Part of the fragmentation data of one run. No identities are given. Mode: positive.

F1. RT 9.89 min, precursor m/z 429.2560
• 131.0874[25%]
• 240.1521[55%]
• 260.0631[32%]
• 305.2473[28%]
• 344.1752[26%]
• 367.2669[26%]
• 371.1660[43%]
• 371.2828[91%]
• 372.2915[35%]
• 385.2881[63%]
• 388.2049[100%]
• 389.1851[69%]
• 401.1924[32%]
• 412.2855[28%]

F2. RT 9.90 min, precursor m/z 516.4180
• 498.4304[100%]
• 499.4348[29%]

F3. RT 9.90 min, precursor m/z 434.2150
• 109.0959[75%]
• 135.0794[65%]
• 158.0302[45%]
• 189.1627[42%]
• 216.1408[42%]
• 229.1827[42%]
• 249.1766[61%]
• 261.1296[48%]
• 263.2096[49%]
• 265.1501[77%]
• 347.2896[52%]
• 347.3793[49%]
• 393.2380[100%]
• 403.2672[65%]

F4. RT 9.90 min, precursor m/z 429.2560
• 100.1127[57%]
• 135.1143[68%]
• 165.1054[100%]
• 193.0984[50%]
• 202.1564[41%]
• 205.1175[49%]
• 229.1983[78%]
• 290.2758[53%]
• 326.3348[50%]
• 348.2411[70%]
• 367.2537[49%]
• 371.1685[44%]
• 371.2899[88%]
• 412.3557[42%]

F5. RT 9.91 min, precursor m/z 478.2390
• 179.1218[33%]
• 273.0209[36%]
• 286.0647[100%]
• 290.0998[39%]
• 329.9449[44%]
• 371.1635[40%]
• 397.1224[60%]
• 406.1872[39%]
• 407.2306[40%]
• 461.3997[44%]

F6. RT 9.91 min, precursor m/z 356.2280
• 120.0951[67%]
• 130.0803[36%]
• 165.8696[55%]
• 173.0825[40%]
• 177.0930[37%]
• 177.1546[39%]
• 177.1774[43%]
• 183.8842[37%]
• 225.0843[40%]
• 232.9007[58%]
• 243.1425[40%]
• 255.8804[81%]
• 259.1757[37%]
• 356.2327[100%]

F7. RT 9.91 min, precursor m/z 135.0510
• 77.0401[61%]
• 78.0475[8%]
• 79.0578[18%]
• 91.0498[8%]
• 91.0555[16%]
• 94.0500[9%]
• 95.0519[11%]
• 107.0457[51%]
• 107.0535[100%]
• 108.0529[6%]
• 115.0516[7%]
• 119.0450[8%]
• 120.0602[13%]
• 121.0871[6%]

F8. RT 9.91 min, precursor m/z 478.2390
• 105.0752[58%]
• 163.1098[34%]
• 271.1613[49%]
• 349.1786[35%]
• 351.1777[52%]
• 391.1983[43%]
• 397.1550[36%]
• 438.2559[100%]
• 461.3264[34%]

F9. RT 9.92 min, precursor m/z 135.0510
• 51.0155[4%]
• 53.0180[7%]
• 77.0328[6%]
• 77.0379[15%]
• 77.0444[14%]
• 78.0388[7%]
• 79.0563[3%]
• 91.0522[9%]
• 91.0583[8%]
• 92.0638[5%]
• 107.0516[100%]
• 108.0513[7%]
• 119.0492[10%]
• 120.0564[11%]

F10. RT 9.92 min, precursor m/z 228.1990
• 72.0439[32%]
• 72.0504[20%]
• 87.0640[16%]
• 100.9584[24%]
• 101.9707[21%]
• 102.0856[15%]
• 102.0943[24%]
• 116.1051[100%]
• 116.1109[91%]
• 130.1238[37%]
• 131.1337[20%]
• 144.1374[14%]
• 158.1496[22%]
• 158.1589[19%]

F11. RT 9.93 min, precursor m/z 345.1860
• 90.0943[90%]
• 108.0773[63%]
• 119.0901[58%]
• 145.1096[90%]
• 147.0818[54%]
• 172.0369[71%]
• 174.0997[69%]
• 174.1251[88%]
• 191.1376[54%]
• 202.0677[77%]
• 212.1120[56%]
• 231.0777[79%]
• 236.1744[100%]
• 304.2521[83%]

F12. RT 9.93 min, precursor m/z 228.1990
• 72.0425[27%]
• 72.0521[35%]
• 85.1012[11%]
• 95.0858[25%]
• 100.9601[24%]
• 102.0884[12%]
• 102.0932[19%]
• 116.1048[100%]
• 116.1130[65%]
• 131.0864[11%]
• 144.1006[18%]
• 157.0996[11%]
• 187.0603[13%]
• 200.0692[26%]

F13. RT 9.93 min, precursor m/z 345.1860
• 95.0799[19%]
• 97.1066[34%]
• 120.0919[21%]
• 120.9658[19%]
• 120.9714[43%]
• 129.0712[19%]
• 134.1007[31%]
• 141.0699[19%]
• 196.1331[34%]
• 217.1802[23%]
• 222.9813[100%]
• 231.1434[29%]
• 246.1555[38%]
• 304.2787[21%]

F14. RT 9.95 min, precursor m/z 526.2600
• 95.0902[16%]
• 105.0700[100%]
• 139.0716[15%]
• 185.1621[15%]
• 194.1255[15%]
• 281.1918[17%]
• 287.1622[23%]
• 320.8238[16%]
• 421.7365[26%]
• 429.0778[16%]
• 463.3299[21%]
• 482.3616[27%]
• 485.3077[22%]
• 502.8875[36%]

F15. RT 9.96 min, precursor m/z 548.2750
• 105.0704[100%]
• 123.0872[93%]
• 252.1632[44%]
• 348.2264[67%]
• 375.2076[72%]
• 379.2491[51%]
• 426.1548[45%]
• 439.2753[45%]
• 448.2595[51%]
• 477.7342[51%]
• 496.3259[75%]
• 496.7815[98%]
• 497.2790[40%]
• 519.8572[53%]

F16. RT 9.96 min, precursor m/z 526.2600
• 71.0867[38%]
• 89.0656[52%]
• 133.0838[54%]
• 201.1359[69%]
• 204.0877[39%]
• 210.0877[52%]
• 298.9158[54%]
• 355.1211[55%]
• 419.2337[92%]
• 421.2892[42%]
• 439.2717[100%]
• 462.2924[58%]
• 494.3078[46%]
• 501.0554[39%]

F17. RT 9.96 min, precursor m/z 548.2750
• 105.0676[40%]
• 105.0727[100%]
• 141.0516[49%]
• 214.1251[50%]
• 243.1153[58%]
• 379.2473[49%]
• 400.0942[51%]
• 408.2603[55%]
• 444.1590[40%]
• 463.2458[41%]
• 531.3961[61%]
• 531.4113[51%]
• 534.2272[53%]
• 537.9731[43%]

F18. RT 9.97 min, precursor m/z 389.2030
• 95.0841[42%]
• 128.1457[27%]
• 182.0411[27%]
• 199.1574[27%]
• 227.1371[28%]
• 260.1000[45%]
• 261.1029[28%]
• 261.1955[33%]
• 263.0882[100%]
• 263.0988[59%]
• 263.1103[69%]
• 303.1336[48%]
• 331.2506[28%]
• 371.2650[29%]

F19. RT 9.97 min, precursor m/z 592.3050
• 105.0710[43%]
• 121.0713[37%]
• 264.1910[53%]
• 266.0207[49%]
• 285.2271[39%]
• 288.1641[100%]
• 416.2619[34%]
• 433.6888[50%]
• 470.0962[44%]
• 515.7436[40%]
• 531.4600[70%]
• 581.6001[43%]
• 588.9895[57%]

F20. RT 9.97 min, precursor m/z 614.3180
• 102.0642[42%]
• 126.0566[29%]
• 144.0655[34%]
• 168.1040[27%]
• 243.1968[28%]
• 298.2265[100%]
• 312.2427[28%]
• 430.2271[34%]
• 511.4166[38%]
• 515.2292[35%]
• 544.3575[28%]
• 605.8221[46%]

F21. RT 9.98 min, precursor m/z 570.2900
• 131.0886[41%]
• 149.1066[94%]
• 227.0969[47%]
• 227.2002[100%]
• 258.1541[53%]
• 278.2335[44%]
• 287.1440[50%]
• 371.1714[41%]
• 395.2485[49%]
• 443.1272[41%]
• 502.1267[56%]
• 529.3730[51%]
• 551.3123[62%]
• 553.2254[44%]

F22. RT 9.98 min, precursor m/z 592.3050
• 173.0983[63%]
• 183.0356[56%]
• 265.0850[67%]
• 279.1043[88%]
• 372.1939[70%]
• 385.1261[72%]
• 422.3454[60%]
• 455.3690[86%]
• 474.2361[63%]
• 484.4643[65%]
• 509.2180[100%]
• 511.2334[58%]
• 531.4572[58%]
• 547.2939[58%]

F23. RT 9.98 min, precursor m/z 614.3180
• 100.1154[54%]
• 102.0658[41%]
• 105.0694[45%]
• 148.0798[36%]
• 209.1696[100%]
• 227.2041[41%]
• 291.2236[37%]
• 365.1338[38%]
• 391.3663[68%]
• 470.2209[49%]
• 529.3599[40%]
• 548.3161[64%]
• 556.7973[48%]
• 574.1982[45%]

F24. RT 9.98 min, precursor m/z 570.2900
• 105.0698[67%]
• 126.1092[58%]
• 155.0519[44%]
• 167.1481[39%]
• 206.0505[41%]
• 215.0829[43%]
• 227.2077[99%]
• 237.1860[47%]
• 290.1737[54%]
• 311.8788[41%]
• 311.9176[62%]
• 316.3043[100%]
• 397.2061[42%]
• 511.1449[55%]

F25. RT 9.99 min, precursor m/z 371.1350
• 95.0828[37%]
• 109.1059[100%]
• 134.0444[36%]
• 134.0503[33%]
• 215.1095[34%]
• 249.0483[34%]
• 250.2180[54%]
• 257.1905[40%]
• 258.1185[34%]
• 259.1504[43%]
• 261.2248[46%]
• 308.2566[37%]
• 312.1895[51%]
• 331.1143[39%]

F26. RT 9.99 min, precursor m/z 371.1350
• 80.0510[44%]
• 127.0108[32%]
• 132.0946[34%]
• 208.7716[38%]
• 227.1057[48%]
• 233.0980[40%]
• 241.0791[33%]
• 247.1653[34%]
• 258.1239[59%]
• 273.2301[38%]
• 288.8440[33%]
• 329.2126[58%]
• 331.2050[41%]
• 331.2214[100%]

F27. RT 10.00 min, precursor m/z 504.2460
• 243.1213[18%]
• 259.1837[16%]
• 260.1209[14%]
• 379.2356[15%]
• 381.1167[89%]
• 382.1301[20%]
• 383.1155[34%]
• 421.1574[14%]
• 422.1399[100%]
• 423.1382[22%]
• 423.1561[25%]
• 424.1368[45%]
• 424.1570[94%]
• 452.2413[39%]

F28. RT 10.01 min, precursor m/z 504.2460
• 105.0690[33%]
• 105.0746[33%]
• 131.0843[17%]
• 381.1151[91%]
• 383.1250[49%]
• 388.3226[27%]
• 389.8850[42%]
• 411.2267[19%]
• 422.1415[40%]
• 422.1862[23%]
• 423.1523[40%]
• 424.1462[100%]
• 445.2940[23%]
• 487.3127[22%]

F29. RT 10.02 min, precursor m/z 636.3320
• 105.0695[100%]

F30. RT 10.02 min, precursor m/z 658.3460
• 80.0588[9%]
• 227.2011[100%]

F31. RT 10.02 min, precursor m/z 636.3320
• 520.2770[100%]

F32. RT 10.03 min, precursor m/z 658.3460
• 133.0886[10%]
• 227.2013[100%]
• 228.2006[11%]
• 228.2124[5%]
• 359.2827[4%]
• 641.4451[4%]

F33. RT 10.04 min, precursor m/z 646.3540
• 164.0099[4%]
• 505.3505[81%]
• 506.3546[20%]
• 523.3636[7%]
• 603.3263[100%]
• 604.3334[24%]

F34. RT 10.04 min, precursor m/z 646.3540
• 164.0097[4%]
• 505.3510[80%]
• 506.3525[16%]
• 523.3635[7%]
• 603.3257[100%]
• 604.3311[26%]

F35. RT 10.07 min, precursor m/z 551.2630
• 180.0639[58%]
• 288.1440[62%]
• 333.1616[72%]
• 371.1700[100%]
• 435.3571[66%]
• 533.3467[54%]

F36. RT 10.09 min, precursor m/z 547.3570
• 136.9817[38%]
• 149.1428[37%]
• 240.0905[31%]
• 335.8972[31%]
• 336.2717[31%]
• 371.1652[100%]
• 391.1871[47%]
• 395.3339[42%]
• 424.1497[55%]
• 425.1801[39%]
• 430.3607[38%]
• 449.7518[37%]
• 502.3595[46%]
• 530.3264[30%]

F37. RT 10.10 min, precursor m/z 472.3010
• 103.0418[7%]
• 131.0724[8%]
• 284.1535[7%]
• 307.1788[7%]
• 317.1571[7%]
• 349.1682[100%]
• 350.1660[12%]
• 350.1792[23%]
• 363.1645[10%]
• 371.1674[6%]
• 390.1773[8%]
• 390.1930[31%]
• 390.2093[9%]
• 391.1950[7%]

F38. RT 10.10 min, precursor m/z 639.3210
• 110.0396[69%]
• 221.1883[69%]
• 224.1154[98%]
• 293.1787[63%]
• 345.2186[94%]
• 371.1690[83%]
• 418.7794[100%]
• 447.3576[77%]
• 471.2120[81%]
• 499.3033[63%]
• 504.4278[65%]
• 525.8019[63%]
• 577.2692[63%]
• 631.9286[63%]

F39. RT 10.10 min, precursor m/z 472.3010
• 135.0804[5%]
• 163.1470[3%]
• 224.1604[3%]
• 227.2029[8%]
• 274.1708[3%]
• 307.1717[5%]
• 335.1641[3%]
• 349.1702[100%]
• 350.1664[6%]
• 350.1757[11%]
• 390.1936[23%]
• 391.2050[12%]
• 431.2854[3%]

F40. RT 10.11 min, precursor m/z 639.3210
• 136.0905[86%]
• 387.1463[51%]
• 387.3391[44%]
• 395.0410[61%]
• 465.2471[100%]
• 498.4096[49%]
• 557.9742[67%]
• 587.4462[58%]
• 605.1959[80%]

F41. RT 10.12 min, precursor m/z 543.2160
• 87.0473[80%]
• 124.0860[58%]
• 135.0829[100%]
• 191.0964[77%]
• 303.1538[43%]
• 334.1972[49%]
• 360.3042[94%]
• 371.1606[84%]
• 397.1968[69%]
• 421.1978[57%]
• 428.3117[43%]
• 428.7965[48%]
• 468.7579[78%]
• 482.3273[56%]

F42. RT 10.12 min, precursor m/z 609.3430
• 131.0789[65%]
• 313.2779[40%]
• 317.7407[40%]
• 383.1149[46%]
• 387.1960[48%]
• 395.2190[60%]
• 437.2284[57%]
• 451.2544[100%]
• 455.2473[66%]
• 465.2248[41%]
• 469.2716[45%]
• 469.3517[43%]
• 550.3554[79%]
• 565.3170[39%]

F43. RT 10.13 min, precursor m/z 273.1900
• 69.0672[24%]
• 69.0731[20%]
• 73.0102[20%]
• 119.0879[30%]
• 133.0656[23%]
• 182.0979[70%]
• 208.1139[18%]
• 217.1996[20%]
• 245.1128[39%]
• 245.1248[35%]
• 246.1347[32%]
• 258.1252[51%]
• 259.1307[100%]
• 259.1447[69%]

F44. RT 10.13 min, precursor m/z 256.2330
• 88.0753[10%]
• 88.0821[11%]
• 102.0933[22%]
• 116.1088[8%]
• 117.0674[12%]
• 118.0759[7%]
• 129.0762[7%]
• 134.1038[17%]
• 171.1074[8%]
• 172.1696[100%]
• 173.1747[20%]
• 202.1739[6%]
• 227.1749[9%]
• 241.0853[5%]

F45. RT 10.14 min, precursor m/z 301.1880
• 91.0514[5%]
• 105.0700[7%]
• 109.0961[6%]
• 109.1023[6%]
• 117.0653[5%]
• 131.0872[51%]
• 133.1009[100%]
• 135.1241[6%]
• 145.1028[6%]
• 147.1213[5%]
• 159.1134[9%]
• 159.1212[9%]
• 173.1295[23%]
• 173.1369[14%]

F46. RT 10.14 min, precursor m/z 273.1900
• 105.0685[17%]
• 106.0784[18%]
• 143.0841[26%]
• 145.1044[12%]
• 157.1026[15%]
• 182.0977[52%]
• 184.0946[14%]
• 215.0976[18%]
• 225.8718[18%]
• 244.1181[34%]
• 245.1198[40%]
• 258.1261[14%]
• 259.1393[100%]
• 259.1550[18%]

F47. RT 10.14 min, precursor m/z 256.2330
• 74.0641[7%]
• 81.0729[9%]
• 82.0738[6%]
• 88.0800[11%]
• 89.0144[6%]
• 102.0942[7%]
• 119.0888[8%]
• 131.0891[7%]
• 132.0891[9%]
• 134.1066[9%]
• 172.1720[100%]
• 173.1669[8%]
• 240.1752[6%]
• 242.1108[9%]

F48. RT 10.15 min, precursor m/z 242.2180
• 69.0729[11%]
• 71.0846[22%]
• 82.0649[11%]
• 88.0829[34%]
• 91.0563[21%]
• 98.0475[11%]
• 102.0903[81%]
• 102.0983[46%]
• 116.1019[18%]
• 116.1099[100%]
• 119.0930[19%]
• 166.0263[28%]
• 201.0723[16%]
• 228.1374[14%]

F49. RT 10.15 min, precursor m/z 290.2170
• 95.0878[96%]
• 107.0732[51%]
• 119.0770[57%]
• 122.1034[50%]
• 147.1133[89%]
• 148.1183[49%]
• 159.0416[100%]
• 190.1752[53%]
• 246.1323[69%]
• 247.1364[91%]
• 260.1570[49%]
• 262.2083[60%]
• 275.1249[73%]
• 275.1603[76%]

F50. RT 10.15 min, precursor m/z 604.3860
• 100.1212[19%]
• 103.0365[28%]
• 103.0413[100%]
• 133.0848[19%]
• 147.0665[24%]
• 165.0932[34%]
• 175.0936[17%]
• 175.1009[24%]
• 200.1479[21%]
• 247.2124[32%]
• 291.2303[29%]
• 461.2387[20%]
• 461.2523[20%]
• 499.1538[20%]

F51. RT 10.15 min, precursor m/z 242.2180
• 57.0702[12%]
• 69.0671[14%]
• 83.0821[10%]
• 85.0713[9%]
• 88.0780[49%]
• 102.0913[100%]
• 116.1050[68%]
• 116.1121[26%]
• 130.1270[31%]
• 161.0188[9%]
• 197.0990[13%]
• 226.0862[11%]
• 226.1179[8%]
• 228.7542[17%]

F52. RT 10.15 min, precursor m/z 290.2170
• 95.0879[66%]
• 98.0638[51%]
• 105.0708[55%]
• 109.1014[100%]
• 126.1005[70%]
• 133.0966[53%]
• 135.1106[53%]
• 137.0984[78%]
• 147.1141[48%]
• 220.1704[45%]
• 227.0723[58%]
• 248.1483[48%]
• 260.1582[56%]
• 276.1572[53%]

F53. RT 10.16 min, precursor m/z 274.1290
• 105.0682[29%]
• 105.0756[24%]
• 161.1476[8%]
• 176.0672[8%]
• 182.0943[72%]
• 182.1056[100%]
• 183.1078[17%]
• 196.1161[7%]
• 197.1184[16%]
• 197.1341[11%]
• 219.1184[13%]
• 259.1267[17%]
• 259.1423[56%]
• 260.1295[8%]

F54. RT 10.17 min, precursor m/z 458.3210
• 121.0648[71%]
• 133.0829[39%]
• 165.0914[100%]
• 173.0917[29%]
• 184.0861[30%]
• 207.0837[29%]
• 209.1240[37%]
• 247.2116[41%]
• 255.1228[30%]
• 283.2625[32%]
• 291.2306[57%]
• 291.2500[32%]
• 315.1861[53%]
• 349.1939[63%]

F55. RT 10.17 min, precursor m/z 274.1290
• 93.0712[10%]
• 103.0623[13%]
• 105.0695[21%]
• 105.0739[7%]
• 182.0975[100%]
• 193.1150[7%]
• 205.0994[7%]
• 213.1741[7%]
• 219.1142[13%]
• 219.1250[12%]
• 230.2627[7%]
• 259.1336[22%]
• 260.0678[10%]
• 260.1433[8%]

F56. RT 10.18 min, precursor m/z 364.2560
• 108.0833[4%]
• 135.1185[5%]
• 166.1613[22%]
• 192.1379[3%]
• 262.2173[100%]
• 263.2240[8%]
• 280.2323[32%]
• 324.2222[3%]
• 346.2753[13%]
• 347.2723[3%]

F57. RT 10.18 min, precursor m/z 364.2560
• 108.0819[6%]
• 135.1172[3%]
• 166.1565[9%]
• 166.1641[3%]
• 192.1419[6%]
• 262.2174[100%]
• 263.2231[15%]
• 280.2268[29%]
• 346.2705[11%]
• 346.2904[5%]
• 347.2778[5%]

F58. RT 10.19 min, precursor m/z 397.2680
• 71.0856[10%]
• 71.0914[10%]
• 89.0606[9%]
• 89.0648[13%]
• 121.0632[100%]
• 165.0872[8%]
• 165.0972[16%]
• 192.1065[8%]
• 252.1626[9%]
• 338.3476[10%]
• 357.1425[11%]
• 357.1805[9%]
• 357.1949[9%]
• 357.2418[9%]

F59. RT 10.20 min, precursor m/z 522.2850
• 227.1362[28%]
• 289.1610[25%]
• 299.1476[25%]
• 335.1654[56%]
• 335.1820[29%]
• 339.1903[31%]
• 345.1506[24%]
• 363.1613[100%]
• 364.1684[26%]
• 367.1931[98%]
• 382.2144[21%]
• 395.1807[23%]
• 395.1934[24%]
• 400.2232[20%]

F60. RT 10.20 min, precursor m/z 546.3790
• 85.1045[22%]
• 89.0597[55%]
• 89.0661[33%]
• 133.0847[100%]
• 147.0898[23%]
• 177.1110[35%]
• 209.1151[21%]
• 235.1319[25%]
• 247.2052[35%]
• 247.2167[26%]
• 291.2325[74%]
• 403.2318[24%]
• 424.1518[37%]
• 530.3854[23%]

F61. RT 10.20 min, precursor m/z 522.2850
• 336.1736[70%]
• 349.1509[76%]
• 349.1923[57%]
• 363.1633[100%]
• 364.1742[46%]
• 367.1862[33%]
• 367.2000[35%]
• 368.1947[40%]
• 391.1843[54%]
• 395.1861[62%]
• 409.2046[43%]
• 413.2389[38%]
• 427.2203[40%]
• 522.2795[72%]

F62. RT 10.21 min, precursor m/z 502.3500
• 89.0582[45%]
• 89.0641[38%]
• 89.0690[39%]
• 121.0636[60%]
• 121.0692[58%]
• 133.0862[75%]
• 147.0809[49%]
• 165.0890[85%]
• 177.1105[34%]
• 209.1140[44%]
• 247.2053[48%]
• 291.2406[100%]
• 380.1191[43%]
• 381.1223[32%]

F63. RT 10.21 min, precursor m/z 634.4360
• 89.0635[29%]
• 121.0680[22%]
• 131.0718[29%]
• 133.0858[100%]
• 133.0919[31%]
• 133.1012[20%]
• 177.1140[21%]
• 291.2363[82%]
• 403.2456[22%]
• 447.2607[21%]
• 617.4185[44%]
• 617.4415[34%]
• 618.4372[24%]
• 634.4351[37%]

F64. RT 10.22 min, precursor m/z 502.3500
• 89.0610[57%]
• 121.0641[52%]
• 121.0754[17%]
• 133.0868[100%]
• 147.0850[12%]
• 165.0917[63%]
• 166.0989[18%]
• 177.1154[21%]
• 247.2057[45%]
• 248.2051[11%]
• 291.2321[82%]
• 359.2074[45%]
• 360.2144[13%]
• 380.1277[31%]

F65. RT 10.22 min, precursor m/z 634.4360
• 131.0735[26%]
• 133.0868[100%]
• 165.0937[19%]
• 175.1033[16%]
• 177.1194[23%]
• 247.2046[21%]
• 273.2228[14%]
• 289.2568[18%]
• 291.2362[65%]
• 447.2431[16%]
• 491.3111[18%]
• 617.4228[67%]
• 618.4316[27%]
• 634.4387[32%]

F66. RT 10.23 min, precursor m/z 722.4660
• 89.0635[93%]
• 133.0839[37%]
• 133.0888[100%]
• 175.1065[21%]
• 255.1630[25%]
• 258.2209[26%]
• 291.2356[60%]
• 292.2539[23%]
• 581.4175[35%]
• 661.4420[26%]
• 705.4612[21%]
• 705.4899[56%]
• 706.4926[31%]
• 722.4559[31%]

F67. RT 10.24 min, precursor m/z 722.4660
• 127.1530[22%]
• 133.0873[100%]
• 165.0936[26%]
• 177.1106[27%]
• 177.1178[33%]
• 247.2117[20%]
• 265.1712[23%]
• 291.2255[29%]
• 291.2340[89%]
• 292.2450[19%]
• 581.4193[34%]
• 581.4334[94%]
• 705.4741[71%]
• 722.4644[20%]

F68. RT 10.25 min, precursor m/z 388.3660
• 58.0646[3%]
• 91.0544[45%]
• 296.3310[100%]
• 297.3288[7%]
• 297.3430[9%]

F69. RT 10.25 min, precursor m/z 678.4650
• 89.0612[26%]
• 131.0720[13%]
• 133.0848[100%]
• 175.0982[14%]
• 177.1140[68%]
• 221.1417[17%]
• 273.2253[13%]
• 291.2345[62%]
• 292.2368[13%]
• 335.2625[19%]
• 344.2277[11%]
• 661.4475[28%]
• 661.4698[22%]
• 662.4553[25%]

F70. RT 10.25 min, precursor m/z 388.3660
• 91.0526[31%]
• 91.0593[19%]
• 296.3319[100%]
• 297.3326[12%]

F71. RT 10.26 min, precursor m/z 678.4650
• 89.0606[23%]
• 131.0729[10%]
• 133.0865[100%]
• 175.0960[12%]
• 177.1131[52%]
• 178.1170[9%]
• 209.1193[13%]
• 221.1387[18%]
• 291.2333[54%]
• 292.2360[13%]
• 299.1908[8%]
• 335.2560[14%]
• 661.4538[57%]
• 662.4521[13%]

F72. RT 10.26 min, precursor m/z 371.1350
• 108.0514[28%]
• 109.1026[34%]
• 109.1094[42%]
• 135.1187[29%]
• 156.1425[86%]
• 201.1591[51%]
• 266.9998[36%]
• 269.2030[90%]
• 273.2336[57%]
• 315.2098[28%]
• 328.1889[33%]
• 330.1972[41%]
• 331.2078[100%]
• 354.2544[31%]

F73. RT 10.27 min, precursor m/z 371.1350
• 71.0859[15%]
• 121.0686[14%]
• 134.0727[16%]
• 145.0541[17%]
• 171.1217[16%]
• 211.1546[19%]
• 237.1529[14%]
• 265.1618[17%]
• 271.2300[29%]
• 273.2425[27%]
• 279.2141[16%]
• 331.2094[100%]
• 331.2221[33%]
• 350.2047[25%]

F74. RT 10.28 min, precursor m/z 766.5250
• 89.0581[6%]
• 133.0864[37%]
• 175.0945[5%]
• 177.1151[19%]
• 219.1229[5%]
• 221.1438[5%]
• 265.1657[9%]
• 291.2340[22%]
• 335.2582[8%]
• 749.4967[24%]
• 749.5194[18%]
• 750.5056[18%]
• 750.5301[7%]
• 766.5305[100%]

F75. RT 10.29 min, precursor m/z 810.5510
• 133.0864[14%]
• 177.1131[12%]
• 221.1312[4%]
• 265.1650[3%]
• 291.2356[10%]
• 297.1700[5%]
• 309.1874[4%]
• 335.2614[7%]
• 353.2112[3%]
• 667.3893[3%]
• 793.5312[34%]
• 794.5229[7%]
• 794.5524[12%]
• 810.5579[100%]

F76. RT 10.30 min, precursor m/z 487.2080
• 365.1483[100%]
• 367.2778[4%]
• 407.2832[4%]

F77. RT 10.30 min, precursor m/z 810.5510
• 89.0599[4%]
• 131.0721[3%]
• 133.0861[21%]
• 177.1113[8%]
• 221.1423[5%]
• 265.1673[8%]
• 291.2363[12%]
• 309.1948[4%]
• 335.2591[5%]
• 353.2198[5%]
• 793.5309[34%]
• 794.5301[11%]
• 794.5573[5%]
• 810.5606[100%]

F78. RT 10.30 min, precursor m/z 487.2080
• 260.1725[6%]
• 353.2133[4%]
• 365.1459[100%]
• 365.1738[4%]
• 469.2558[9%]

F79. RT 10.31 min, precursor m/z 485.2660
• 89.0598[65%]
• 133.0833[100%]
• 168.1418[43%]
• 187.1181[68%]
• 208.1325[45%]
• 247.2019[60%]
• 260.1743[55%]
• 307.1745[82%]
• 331.1664[51%]
• 336.2636[60%]
• 357.1871[45%]
• 367.7988[42%]
• 422.2179[78%]
• 481.2690[42%]

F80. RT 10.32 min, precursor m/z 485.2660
• 91.0561[32%]
• 121.0701[39%]
• 133.0892[62%]
• 209.1229[49%]
• 245.2367[31%]
• 247.2048[32%]
• 359.6558[38%]
• 367.8113[35%]
• 371.1606[31%]
• 387.6885[41%]
• 399.2537[50%]
• 414.3134[32%]
• 422.2102[34%]
• 444.2528[100%]

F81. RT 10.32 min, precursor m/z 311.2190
• 81.0757[82%]
• 82.9532[42%]
• 105.0727[49%]
• 109.1006[100%]
• 123.1122[39%]
• 134.0618[48%]
• 185.1216[51%]
• 199.1142[36%]
• 213.1389[54%]
• 213.1550[40%]
• 226.1536[45%]
• 239.0957[33%]
• 278.1008[33%]
• 294.2232[40%]

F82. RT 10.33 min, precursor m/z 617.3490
• 131.0796[60%]
• 149.0919[70%]
• 152.0777[100%]
• 176.1051[60%]
• 196.1386[73%]
• 295.1061[80%]
• 305.1799[57%]
• 332.1557[57%]
• 361.2261[73%]
• 373.1477[57%]
• 463.1035[98%]
• 484.3047[87%]
• 493.7838[78%]
• 537.3397[65%]

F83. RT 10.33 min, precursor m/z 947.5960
• 483.1873[2%]
• 504.6144[2%]
• 551.2979[1%]
• 596.2684[1%]
• 822.8469[2%]
• 823.7817[2%]
• 834.0325[1%]
• 870.3394[1%]
• 907.8259[2%]
• 908.4394[2%]
• 916.6332[1%]
• 938.4907[1%]
• 943.1477[2%]
• 947.5878[100%]

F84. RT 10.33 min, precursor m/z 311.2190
• 95.0885[48%]
• 123.1195[35%]
• 131.0517[59%]
• 137.1381[100%]
• 149.1297[99%]
• 152.1496[49%]
• 163.1473[52%]
• 183.1244[47%]
• 193.1955[57%]
• 199.1421[49%]
• 226.1563[39%]
• 256.1860[54%]
• 267.1205[47%]
• 311.2195[76%]

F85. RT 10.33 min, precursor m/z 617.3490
• 86.1044[100%]
• 87.0434[47%]
• 119.0483[60%]
• 133.0868[69%]
• 163.1057[44%]
• 163.1147[43%]
• 165.0932[79%]
• 168.1205[44%]
• 261.1833[53%]
• 291.2387[72%]
• 327.2439[59%]
• 460.3257[85%]
• 529.2850[43%]
• 601.3756[75%]

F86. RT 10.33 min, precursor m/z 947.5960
• 298.2473[4%]
• 394.0992[2%]
• 629.3984[2%]
• 789.3730[2%]
• 811.7486[2%]
• 813.4160[2%]
• 818.4611[2%]
• 825.4073[2%]
• 864.2700[2%]
• 869.2577[2%]
• 890.4603[2%]
• 905.5539[3%]
• 914.4556[3%]
• 947.5880[100%]

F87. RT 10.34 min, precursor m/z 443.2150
• 115.0554[12%]
• 171.0239[33%]
• 183.0968[45%]
• 199.0798[11%]
• 247.1430[14%]
• 265.1312[9%]
• 267.1672[10%]
• 275.1334[15%]
• 301.1889[12%]
• 331.1201[100%]
• 332.1257[17%]
• 349.0349[11%]
• 354.0294[16%]
• 401.4706[8%]

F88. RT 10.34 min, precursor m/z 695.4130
• 224.1297[5%]
• 298.1677[11%]
• 313.2788[5%]
• 367.2852[11%]
• 536.3981[3%]
• 554.4055[100%]
• 555.4110[29%]
• 695.4178[6%]

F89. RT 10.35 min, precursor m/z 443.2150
• 95.0899[17%]
• 117.0484[13%]
• 183.1036[100%]
• 187.1179[18%]
• 256.1032[15%]
• 263.0766[23%]
• 265.1447[17%]
• 301.1343[24%]
• 331.1091[33%]
• 331.1212[38%]
• 358.1699[12%]
• 385.3141[26%]
• 403.2388[15%]
• 403.2499[28%]

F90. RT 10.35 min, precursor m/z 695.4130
• 226.1449[3%]
• 242.1388[3%]
• 298.1657[10%]
• 367.2845[6%]
• 554.4047[100%]
• 555.4100[28%]

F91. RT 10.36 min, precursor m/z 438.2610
• 134.1081[55%]
• 146.1089[36%]
• 193.1504[33%]
• 216.1333[34%]
• 243.1102[36%]
• 273.0688[39%]
• 273.1888[33%]
• 274.1486[34%]
• 275.1206[33%]
• 358.3942[36%]
• 380.3762[46%]
• 393.3449[59%]
• 397.1802[100%]
• 398.1776[34%]

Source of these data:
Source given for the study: cover crops
Preparation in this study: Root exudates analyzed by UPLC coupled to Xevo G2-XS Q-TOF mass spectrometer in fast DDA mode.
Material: root exudate
Study: CoverCrop RootExudates LCMS/MS DDA
